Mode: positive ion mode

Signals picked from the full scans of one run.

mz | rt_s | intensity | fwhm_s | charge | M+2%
371.291 | 1016 | 2.3e1 | 3 | - | -
564.545 | 1016 | 7.2e1 | 14 | - | -
665.656 | 1016 | 5.1e1 | 4 | - | -
704.705 | 1016 | 3.7e1 | 5 | - | -
549.520 | 1016 | 3.6e1 | 10 | - | -
763.526 | 1016 | 1.7e1 | 5 | - | -
578.556 | 1017 | 7.6e1 | 4 | - | -
609.602 | 1017 | 5.6e1 | 9 | - | -
649.628 | 1017 | 4.6e1 | 4 | - | -
149.025 | 1017 | 3.0e1 | 5 | - | -
636.628 | 1017 | 8.3e1 | 4 | - | -
605.579 | 1017 | 6.9e1 | 5 | - | -
568.578 | 1017 | 6.6e1 | 14 | - | -
630.589 | 1017 | 6.3e1 | 20 | - | -
550.530 | 1017 | 5.3e1 | 5 | - | -
563.527 | 1017 | 5.1e1 | 8 | - | -
645.591 | 1017 | 5.0e1 | 4 | - | -
577.535 | 1017 | 4.8e1 | 4 | - | -
629.559 | 1017 | 4.1e1 | 4 | - | -
601.545 | 1017 | 3.8e1 | 6 | - | -
429.322 | 1017 | 2.3e1 | 5 | - | -
452.408 | 1017 | 2.1e1 | 4 | - | -
658.623 | 1018 | 5.6e1 | 7 | - | -
546.499 | 1018 | 3.4e1 | 5 | - | -
531.458 | 1018 | 2.0e1 | 4 | - | -
440.360 | 1018 | 2.0e1 | 3 | - | -
146.984 | 1018 | 3.6e1 | 9 | - | -
703.536 | 1018 | 1.7e1 | 6 | - | -
571.488 | 1019 | 3.5e1 | 11 | - | -
765.474 | 1019 | 2.2e1 | 6 | - | -
952.607 | 1019 | 6.3e1 | 4 | - | -
639.549 | 1019 | 2.8e1 | 5 | - | -
103.958 | 1019 | 2.6e1 | 2 | - | -
685.640 | 1019 | 2.5e1 | 3 | - | -
686.445 | 1020 | 2.8e1 | 4 | - | -
248.165 | 1020 | 2.3e1 | 4 | - | -
339.651 | 1020 | 5.2e1 | 4 | - | -
242.215 | 1020 | 4.8e1 | 3 | - | -
212.199 | 1020 | 4.4e1 | 2 | - | -
352.324 | 1020 | 3.2e1 | 5 | - | -
173.134 | 1020 | 2.6e1 | 3 | - | -
284.184 | 1021 | 7.2e1 | 5 | - | -
376.322 | 1021 | 7.1e1 | 3 | - | -
392.316 | 1021 | 6.9e1 | 3 | - | -
240.234 | 1021 | 6.5e1 | 3 | - | -
282.280 | 1021 | 6.3e1 | 2 | - | -
193.159 | 1021 | 6.3e1 | 5 | - | -
221.180 | 1021 | 2.9e1 | 4 | - | -
170.154 | 1021 | 2.2e1 | 3 | - | -
975.558 | 1021 | 8.4e1 | 6 | 1 | -
374.307 | 1021 | 8.2e1 | 3 | - | -
268.264 | 1021 | 6.0e1 | 4 | - | -
340.031 | 1021 | 4.9e1 | 4 | - | -
1127.494 | 1021 | 3.0e1 | 4 | - | -
543.450 | 1021 | 2.4e1 | 5 | - | -
341.172 | 1021 | 1.8e1 | 5 | - | -
336.319 | 1022 | 2.8e1 | 6 | - | -
893.495 | 1022 | 6.9e1 | 4 | - | -
599.527 | 1022 | 3.4e1 | 5 | - | -
915.461 | 1022 | 3.2e1 | 4 | - | -
977.533 | 1022 | 2.3e1 | 4 | - | -
650.653 | 1023 | 8.2e1 | 4 | - | -
638.653 | 1023 | 6.6e1 | 3 | - | -
928.562 | 1023 | 4.3e1 | 7 | - | -
357.258 | 1023 | 3.7e1 | 4 | - | -
146.980 | 1023 | 3.4e1 | 14 | - | -
559.493 | 1023 | 3.4e1 | 3 | - | -
1067.573 | 1023 | 2.2e1 | 5 | - | -
1024.673 | 1023 | 1.9e1 | 4 | - | -
1027.563 | 1023 | 4.7e1 | 4 | - | -
571.480 | 1023 | 3.9e1 | 6 | - | -
102.090 | 1023 | 3.4e1 | 9 | - | -
492.446 | 1023 | 2.8e1 | 17 | - | -
555.581 | 1023 | 2.3e1 | 4 | - | -
413.270 | 1024 | 4.7e1 | 5 | - | -
585.494 | 1024 | 3.6e1 | 6 | - | -
983.657 | 1024 | 2.5e1 | 6 | - | -
542.576 | 1024 | 2.3e1 | 4 | - | -
616.574 | 1024 | 6.9e1 | 22 | - | -
593.575 | 1024 | 6.7e1 | 12 | - | -
600.536 | 1024 | 5.8e1 | 6 | - | -
645.599 | 1024 | 5.8e1 | 11 | - | -
642.598 | 1024 | 5.6e1 | 6 | - | -
631.599 | 1024 | 5.5e1 | 4 | - | -
688.669 | 1024 | 5.5e1 | 4 | - | -
182.191 | 1024 | 5.4e1 | 36 | - | -
659.622 | 1024 | 5.0e1 | 7 | - | -
589.538 | 1024 | 4.8e1 | 9 | - | -
532.477 | 1024 | 4.5e1 | 4 | - | -
651.662 | 1024 | 4.5e1 | 4 | - | -
611.631 | 1024 | 4.2e1 | 3 | - | -
625.639 | 1024 | 3.9e1 | 7 | - | -
935.519 | 1024 | 2.8e1 | 9 | - | -
494.465 | 1024 | 2.8e1 | 4 | - | -
538.533 | 1025 | 8.2e1 | 14 | - | -
617.576 | 1025 | 6.4e1 | 18 | - | -
708.707 | 1025 | 4.9e1 | 5 | - | -
702.675 | 1025 | 4.7e1 | 9 | - | -
714.663 | 1025 | 4.5e1 | 4 | - | -
391.293 | 1025 | 4.1e1 | 4 | - | -
385.301 | 1025 | 4.1e1 | 5 | - | -
746.748 | 1025 | 3.1e1 | 4 | - | -
545.481 | 1025 | 2.9e1 | 4 | - | -
667.568 | 1025 | 2.2e1 | 3 | - | -
380.334 | 1025 | 2.2e1 | 3 | - | -
764.739 | 1025 | 2.1e1 | 4 | - | -
501.395 | 1025 | 1.7e1 | 4 | - | -
477.419 | 1025 | 1.7e1 | 4 | - | -
610.612 | 1025 | 8.2e1 | 4 | - | -
538.526 | 1025 | 7.4e1 | 8 | - | -
633.605 | 1025 | 6.7e1 | 12 | - | -
572.506 | 1025 | 5.1e1 | 4 | - | -
551.527 | 1025 | 5.0e1 | 8 | - | -
534.498 | 1025 | 4.8e1 | 20 | - | -
597.606 | 1025 | 4.5e1 | 3 | - | -
569.584 | 1025 | 3.7e1 | 7 | - | -
523.491 | 1025 | 3.7e1 | 5 | - | -
669.611 | 1025 | 3.6e1 | 9 | - | -
854.452 | 1025 | 2.7e1 | 5 | - | -
504.448 | 1025 | 2.6e1 | 4 | - | -
478.436 | 1025 | 1.8e1 | 5 | - | -
652.656 | 1026 | 8.5e1 | 7 | - | -
621.604 | 1026 | 7.8e1 | 6 | - | -
586.525 | 1026 | 5.5e1 | 7 | - | -
670.620 | 1026 | 4.8e1 | 4 | - | -
391.287 | 1026 | 4.3e1 | 13 | - | -
496.480 | 1026 | 3.6e1 | 5 | - | -
445.311 | 1026 | 3.2e1 | 4 | - | -
473.360 | 1026 | 2.8e1 | 6 | - | -
672.637 | 1026 | 7.1e1 | 10 | - | -
690.682 | 1026 | 6.5e1 | 4 | - | -
554.560 | 1026 | 6.5e1 | 4 | - | -
642.589 | 1026 | 5.7e1 | 7 | - | -
401.288 | 1026 | 4.5e1 | 7 | - | -
506.464 | 1026 | 3.2e1 | 7 | - | -
726.681 | 1026 | 2.9e1 | 6 | - | -
393.298 | 1026 | 2.0e1 | 6 | - | -
355.275 | 1026 | 1.7e1 | 4 | - | -
619.595 | 1027 | 7.1e1 | 9 | - | -
686.649 | 1027 | 5.8e1 | 7 | - | -
853.454 | 1027 | 5.7e1 | 7 | - | -
548.517 | 1027 | 5.5e1 | 5 | - | -
730.704 | 1027 | 4.0e1 | 3 | - | -
556.578 | 1027 | 3.7e1 | 3 | - | -
713.675 | 1027 | 2.8e1 | 4 | - | -
518.476 | 1027 | 2.7e1 | 6 | - | -
619.453 | 1027 | 2.6e1 | 8 | - | -
638.652 | 1027 | 7.2e1 | 5 | - | -
613.529 | 1027 | 5.8e1 | 6 | - | -
655.597 | 1027 | 4.3e1 | 4 | - | -
666.704 | 1027 | 4.2e1 | 5 | - | -
737.720 | 1027 | 1.7e1 | 3 | - | -
548.508 | 1028 | 6.6e1 | 14 | - | -
656.597 | 1028 | 5.9e1 | 6 | - | -
581.575 | 1028 | 5.7e1 | 6 | - | -
706.694 | 1028 | 5.2e1 | 6 | - | -
641.575 | 1028 | 4.9e1 | 8 | - | -
539.538 | 1028 | 4.8e1 | 4 | - | -
533.476 | 1028 | 4.8e1 | 5 | - | -
569.573 | 1028 | 4.4e1 | 7 | - | -
520.488 | 1028 | 4.4e1 | 7 | - | -
710.679 | 1028 | 4.2e1 | 4 | - | -
547.492 | 1028 | 3.9e1 | 4 | - | -
429.321 | 1028 | 3.4e1 | 6 | - | -
507.467 | 1028 | 2.8e1 | 4 | - | -
217.106 | 1028 | 2.4e1 | 9 | - | -
630.586 | 1028 | 7.8e1 | 14 | - | -
562.528 | 1028 | 7.5e1 | 14 | - | -
560.515 | 1028 | 5.8e1 | 8 | - | -
670.639 | 1028 | 5.2e1 | 5 | - | -
522.491 | 1028 | 5.2e1 | 4 | - | -
573.504 | 1028 | 4.9e1 | 3 | - | -
468.417 | 1028 | 3.5e1 | 4 | - | -
511.505 | 1028 | 3.0e1 | 12 | - | -
575.410 | 1028 | 2.9e1 | 6 | - | -
484.479 | 1028 | 2.2e1 | 4 | - | -
527.544 | 1028 | 1.7e1 | 3 | - | -
698.649 | 1029 | 4.7e1 | 6 | - | -
699.632 | 1029 | 4.4e1 | 4 | - | -
752.732 | 1029 | 4.4e1 | 4 | - | -
102.126 | 1029 | 3.7e1 | 5 | - | -
639.671 | 1029 | 3.0e1 | 7 | - | -
761.568 | 1029 | 2.5e1 | 3 | - | -
660.645 | 1029 | 8.5e1 | 6 | - | -
647.620 | 1029 | 7.5e1 | 8 | - | -
603.557 | 1029 | 6.5e1 | 16 | - | -
563.522 | 1029 | 5.2e1 | 3 | - | -
684.645 | 1029 | 5.1e1 | 4 | - | -
146.981 | 1029 | 4.8e1 | 3 | - | -
597.594 | 1029 | 4.6e1 | 3 | - | -
701.410 | 1029 | 4.5e1 | 3 | - | -
711.655 | 1029 | 3.9e1 | 6 | - | -
708.728 | 1029 | 3.6e1 | 4 | - | -
627.672 | 1029 | 1.7e1 | 4 | - | -
689.660 | 1030 | 7.0e1 | 7 | - | -
619.586 | 1030 | 6.2e1 | 6 | - | -
534.507 | 1030 | 5.4e1 | 9 | - | -
657.600 | 1030 | 5.2e1 | 15 | - | -
713.653 | 1030 | 3.3e1 | 4 | - | -
715.688 | 1030 | 2.7e1 | 5 | - | -
527.429 | 1030 | 2.6e1 | 5 | - | -
574.524 | 1030 | 6.8e1 | 8 | - | -
487.371 | 1030 | 4.3e1 | 9 | - | -
611.640 | 1030 | 3.5e1 | 5 | - | -
313.238 | 1030 | 3.3e1 | 17 | - | -
103.960 | 1030 | 2.2e1 | 4 | - | -
609.609 | 1031 | 8.4e1 | 13 | - | -
536.513 | 1031 | 7.2e1 | 11 | - | -
575.521 | 1031 | 5.7e1 | 10 | - | -
441.304 | 1031 | 4.9e1 | 6 | - | -
732.707 | 1031 | 4.6e1 | 7 | - | -
694.707 | 1031 | 4.4e1 | 8 | - | -
666.482 | 1031 | 1.7e1 | 5 | - | -
419.318 | 1031 | 5.2e1 | 9 | - | -
933.523 | 1031 | 4.5e1 | 6 | - | -
529.437 | 1031 | 3.1e1 | 7 | - | -
791.560 | 1031 | 2.2e1 | 5 | - | -
561.513 | 1032 | 5.4e1 | 10 | - | -
443.341 | 1032 | 4.6e1 | 4 | - | -
701.649 | 1032 | 3.8e1 | 4 | - | -
526.426 | 1032 | 2.5e1 | 4 | - | -
628.577 | 1032 | 7.4e1 | 7 | - | -
663.660 | 1032 | 6.4e1 | 3 | - | -
496.468 | 1032 | 5.4e1 | 5 | - | -
572.503 | 1032 | 5.3e1 | 4 | - | -
560.519 | 1032 | 5.2e1 | 5 | - | -
734.694 | 1032 | 4.7e1 | 5 | - | -
685.641 | 1032 | 3.9e1 | 6 | - | -
544.488 | 1032 | 3.4e1 | 8 | - | -
558.489 | 1032 | 3.3e1 | 5 | - | -
678.682 | 1033 | 8.3e1 | 12 | - | -
621.600 | 1033 | 7.7e1 | 4 | - | -
633.595 | 1033 | 7.6e1 | 3 | - | -
526.524 | 1033 | 6.8e1 | 13 | - | -
617.570 | 1033 | 6.1e1 | 7 | - | -
577.546 | 1033 | 6.0e1 | 14 | - | -
637.640 | 1033 | 5.7e1 | 4 | - | -
508.485 | 1033 | 4.6e1 | 6 | - | -
399.308 | 1033 | 4.3e1 | 7 | - | -
357.264 | 1033 | 4.3e1 | 13 | - | -
748.712 | 1033 | 4.0e1 | 8 | - | -
445.313 | 1033 | 3.6e1 | 4 | - | -
406.332 | 1033 | 3.2e1 | 7 | - | -
504.452 | 1033 | 3.0e1 | 4 | - | -
569.588 | 1033 | 2.9e1 | 4 | - | -
473.350 | 1033 | 2.8e1 | 7 | - | -
514.524 | 1033 | 2.2e1 | 3 | - | -
541.449 | 1033 | 1.9e1 | 3 | - | -
623.623 | 1034 | 7.1e1 | 20 | - | -
586.521 | 1034 | 4.9e1 | 4 | - | -
611.631 | 1034 | 4.5e1 | 3 | - | -
555.566 | 1034 | 3.3e1 | 5 | - | -
519.469 | 1034 | 3.0e1 | 9 | - | -
555.451 | 1034 | 2.8e1 | 3 | - | -
784.692 | 1034 | 2.7e1 | 7 | - | -
484.388 | 1034 | 2.6e1 | 6 | - | -
484.487 | 1034 | 2.3e1 | 12 | - | -
565.547 | 1034 | 6.5e1 | 5 | - | -
496.482 | 1034 | 5.5e1 | 7 | - | -
599.528 | 1034 | 4.6e1 | 6 | - | -
691.681 | 1034 | 4.2e1 | 10 | - | -
742.725 | 1034 | 2.9e1 | 4 | - | -
217.110 | 1034 | 2.7e1 | 6 | - | -
528.546 | 1034 | 2.6e1 | 9 | - | -
505.448 | 1034 | 2.6e1 | 5 | - | -
273.174 | 1034 | 2.3e1 | 6 | - | -
692.688 | 1035 | 6.8e1 | 5 | - | -
614.542 | 1035 | 6.4e1 | 6 | - | -
659.619 | 1035 | 6.2e1 | 21 | - | -
549.512 | 1035 | 5.9e1 | 18 | - | -
684.632 | 1035 | 5.2e1 | 5 | - | -
546.493 | 1035 | 5.1e1 | 12 | - | -
707.706 | 1035 | 3.6e1 | 5 | - | -
597.490 | 1035 | 3.3e1 | 10 | - | -
954.597 | 1035 | 2.4e1 | 4 | - | -
136.024 | 1035 | 1.7e1 | 9 | - | -
616.571 | 1035 | 8.6e1 | 19 | - | -
661.635 | 1035 | 7.6e1 | 17 | - | -
640.604 | 1035 | 6.2e1 | 3 | - | -
371.275 | 1035 | 2.7e1 | 4 | - | -
593.581 | 1036 | 8.2e1 | 6 | - | -
538.524 | 1036 | 7.7e1 | 6 | - | -
602.556 | 1036 | 6.6e1 | 7 | - | -
704.678 | 1036 | 6.5e1 | 8 | - | -
537.518 | 1036 | 4.6e1 | 17 | - | -
102.128 | 1036 | 3.5e1 | 22 | - | -
477.416 | 1036 | 2.0e1 | 4 | - | -
591.552 | 1036 | 7.3e1 | 10 | - | -
577.538 | 1036 | 6.7e1 | 14 | - | -
589.539 | 1036 | 6.2e1 | 12 | - | -
669.608 | 1036 | 5.1e1 | 10 | - | -
399.311 | 1036 | 4.4e1 | 12 | - | -
413.274 | 1036 | 3.9e1 | 6 | - | -
512.403 | 1036 | 2.0e1 | 5 | - | -
672.627 | 1037 | 7.6e1 | 8 | - | -
524.517 | 1037 | 7.4e1 | 16 | - | -
536.521 | 1037 | 7.1e1 | 7 | - | -
645.597 | 1037 | 6.1e1 | 3 | - | -
182.191 | 1037 | 6.0e1 | 18 | - | -
546.502 | 1037 | 4.6e1 | 5 | - | -
506.465 | 1037 | 2.9e1 | 9 | - | -
543.454 | 1037 | 2.6e1 | 4 | - | -
408.371 | 1037 | 2.1e1 | 9 | - | -
782.730 | 1037 | 2.0e1 | 4 | - | -
595.597 | 1037 | 8.0e1 | 9 | - | -
656.611 | 1037 | 6.5e1 | 9 | - | -
651.662 | 1037 | 5.5e1 | 4 | - | -
526.533 | 1037 | 5.4e1 | 4 | - | -
717.691 | 1037 | 4.3e1 | 5 | - | -
559.492 | 1037 | 3.7e1 | 5 | - | -
695.637 | 1037 | 3.7e1 | 5 | - | -
146.980 | 1037 | 3.5e1 | 7 | - | -
391.296 | 1037 | 3.4e1 | 10 | - | -
393.302 | 1037 | 1.8e1 | 3 | - | -
629.583 | 1038 | 5.6e1 | 5 | - | -
443.338 | 1038 | 5.4e1 | 7 | - | -
716.692 | 1038 | 5.3e1 | 4 | - | -
539.526 | 1038 | 4.8e1 | 7 | - | -
512.515 | 1038 | 4.6e1 | 4 | - | -
521.475 | 1038 | 4.2e1 | 10 | - | -
535.489 | 1038 | 3.8e1 | 7 | - | -
555.562 | 1038 | 3.7e1 | 5 | - | -
422.379 | 1038 | 2.7e1 | 6 | - | -
790.769 | 1038 | 1.8e1 | 6 | - | -
672.633 | 1038 | 7.5e1 | 15 | - | -
524.510 | 1038 | 6.3e1 | 5 | - | -
730.685 | 1038 | 5.1e1 | 4 | - | -
696.666 | 1038 | 5.0e1 | 3 | - | -
556.575 | 1038 | 3.4e1 | 9 | - | -
103.959 | 1038 | 2.5e1 | 14 | - | -
158.965 | 1038 | 1.9e1 | 6 | - | -
770.730 | 1038 | 1.7e1 | 4 | - | -
366.312 | 1038 | 1.7e1 | 4 | - | -
605.575 | 1039 | 8.1e1 | 5 | - | -
654.626 | 1039 | 6.5e1 | 4 | - | -
722.699 | 1039 | 5.6e1 | 6 | - | -
146.985 | 1039 | 4.7e1 | 3 | - | -
445.323 | 1039 | 3.5e1 | 4 | - | -
518.465 | 1039 | 3.1e1 | 4 | - | -
504.460 | 1039 | 2.0e1 | 4 | - | -
682.636 | 1039 | 6.6e1 | 10 | - | -
601.539 | 1039 | 6.1e1 | 8 | - | -
534.499 | 1039 | 5.6e1 | 12 | - | -
687.644 | 1039 | 4.9e1 | 5 | - | -
752.530 | 1039 | 3.4e1 | 3 | - | -
758.714 | 1039 | 3.1e1 | 6 | - | -
491.432 | 1039 | 2.8e1 | 17 | - | -
500.507 | 1039 | 1.7e1 | 6 | - | -
643.580 | 1040 | 5.5e1 | 7 | - | -
641.568 | 1040 | 4.8e1 | 5 | - | -
496.470 | 1040 | 4.7e1 | 6 | - | -
673.638 | 1040 | 4.7e1 | 5 | - | -
508.482 | 1040 | 4.2e1 | 4 | - | -
528.424 | 1040 | 3.1e1 | 4 | - | -
597.500 | 1040 | 3.0e1 | 5 | - | -
507.464 | 1040 | 2.9e1 | 5 | - | -
579.561 | 1040 | 7.8e1 | 28 | - | -
560.515 | 1040 | 5.9e1 | 9 | - | -
525.516 | 1040 | 3.7e1 | 14 | - | -
530.470 | 1040 | 2.8e1 | 8 | - | -
630.594 | 1041 | 7.8e1 | 9 | - | -
591.562 | 1041 | 6.8e1 | 7 | - | -
385.295 | 1041 | 3.5e1 | 8 | - | -
102.091 | 1041 | 2.3e1 | 9 | - | -
568.575 | 1041 | 7.8e1 | 8 | - | -
633.610 | 1041 | 7.3e1 | 8 | - | -
577.544 | 1041 | 7.0e1 | 7 | - | -
689.654 | 1041 | 4.7e1 | 4 | - | -
523.497 | 1041 | 4.1e1 | 5 | - | -
729.668 | 1041 | 3.9e1 | 9 | - | -
519.470 | 1041 | 3.8e1 | 3 | - | -
217.106 | 1041 | 3.5e1 | 7 | - | -
429.320 | 1041 | 3.4e1 | 4 | - | -
129.991 | 1041 | 2.1e1 | 11 | - | -
562.530 | 1042 | 7.8e1 | 17 | - | -
554.559 | 1042 | 7.4e1 | 18 | - | -
534.493 | 1042 | 6.0e1 | 9 | - | -
587.516 | 1042 | 5.5e1 | 11 | - | -
708.709 | 1042 | 4.4e1 | 6 | - | -
401.298 | 1042 | 4.1e1 | 8 | - | -
582.585 | 1042 | 8.3e1 | 4 | 1 | -
548.517 | 1042 | 7.8e1 | 10 | - | -
617.575 | 1042 | 7.1e1 | 16 | - | -
574.522 | 1042 | 6.2e1 | 9 | - | -
600.551 | 1042 | 5.8e1 | 4 | - | -
586.528 | 1042 | 5.1e1 | 11 | - | -
598.624 | 1042 | 4.0e1 | 10 | - | -
715.669 | 1042 | 3.9e1 | 5 | - | -
625.533 | 1042 | 3.4e1 | 5 | - | -
653.569 | 1042 | 2.4e1 | 6 | - | -
533.368 | 1042 | 2.1e1 | 5 | - | -
704.688 | 1043 | 7.0e1 | 7 | - | -
757.717 | 1043 | 2.2e1 | 4 | - | -
810.747 | 1043 | 1.7e1 | 5 | - | -
551.527 | 1043 | 5.4e1 | 15 | - | -
641.578 | 1043 | 5.2e1 | 6 | - | -
587.531 | 1043 | 5.1e1 | 5 | - | -
571.489 | 1043 | 4.2e1 | 7 | - | -
703.691 | 1043 | 4.1e1 | 5 | - | -
498.495 | 1043 | 3.4e1 | 4 | - | -
